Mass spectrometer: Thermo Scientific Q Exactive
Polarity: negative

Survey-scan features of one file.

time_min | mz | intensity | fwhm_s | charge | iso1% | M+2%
7.48 | 496.328 | 1.6e5 | 27 | - | - | -
7.48 | 412.982 | 1.3e5 | 30 | - | - | -
7.48 | 677.666 | 1.3e5 | 24 | - | - | -
7.48 | 413.980 | 1.3e5 | 29 | - | - | -
7.48 | 569.994 | 1.2e5 | 27 | - | - | -
7.48 | 586.663 | 8.3e4 | 24 | - | - | -
7.48 | 330.980 | 8.2e4 | 27 | - | - | -
7.48 | 800.009 | 8.0e4 | 23 | - | - | -
7.48 | 979.347 | 7.0e4 | 24 | - | - | -
7.48 | 391.653 | 6.8e4 | 30 | - | - | -
7.48 | 623.331 | 6.8e4 | 9 | - | - | -
7.48 | 231.992 | 6.3e4 | 6 | - | - | -
7.48 | 546.488 | 6.2e4 | 37 | - | - | -
7.48 | 943.346 | 5.8e4 | 13 | - | - | -
7.48 | 804.667 | 5.3e4 | 14 | - | - | -
7.48 | 696.997 | 5.0e4 | 24 | - | - | -
7.51 | 385.482 | 2.3e5 | 30 | - | - | -
7.51 | 438.485 | 2.2e5 | 30 | - | - | -
7.51 | 300.984 | 1.8e5 | 29 | - | - | -
7.51 | 459.994 | 1.2e5 | 29 | - | - | -
7.51 | 873.341 | 1.2e5 | 26 | - | - | -
7.51 | 410.652 | 1.1e5 | 16 | - | - | -
7.51 | 164.035 | 1.0e5 | 9 | - | - | -
7.51 | 143.970 | 9.2e4 | 31 | - | - | -
7.51 | 278.477 | 8.0e4 | 27 | - | - | -
7.51 | 357.482 | 7.6e4 | 29 | - | - | -
7.51 | 604.997 | 6.8e4 | 26 | - | - | -
7.51 | 768.666 | 6.3e4 | 30 | - | - | -
7.53 | 110.917 | 3.4e5 | 31 | - | - | -
7.53 | 697.330 | 2.1e5 | 26 | - | - | -
7.53 | 463.655 | 1.4e5 | 26 | - | - | -
7.53 | 553.991 | 1.3e5 | 27 | - | - | -
7.53 | 514.661 | 1.1e5 | 26 | - | - | -
7.53 | 766.670 | 1.0e5 | 13 | - | - | -
7.53 | 874.672 | 1.0e5 | 26 | - | - | -
7.53 | 837.507 | 9.6e4 | 26 | - | - | -
7.53 | 486.495 | 9.0e4 | 27 | - | - | -
7.53 | 731.334 | 8.7e4 | 31 | - | - | -
7.53 | 675.002 | 8.2e4 | 27 | - | - | -
7.53 | 606.993 | 8.1e4 | 9 | - | - | -
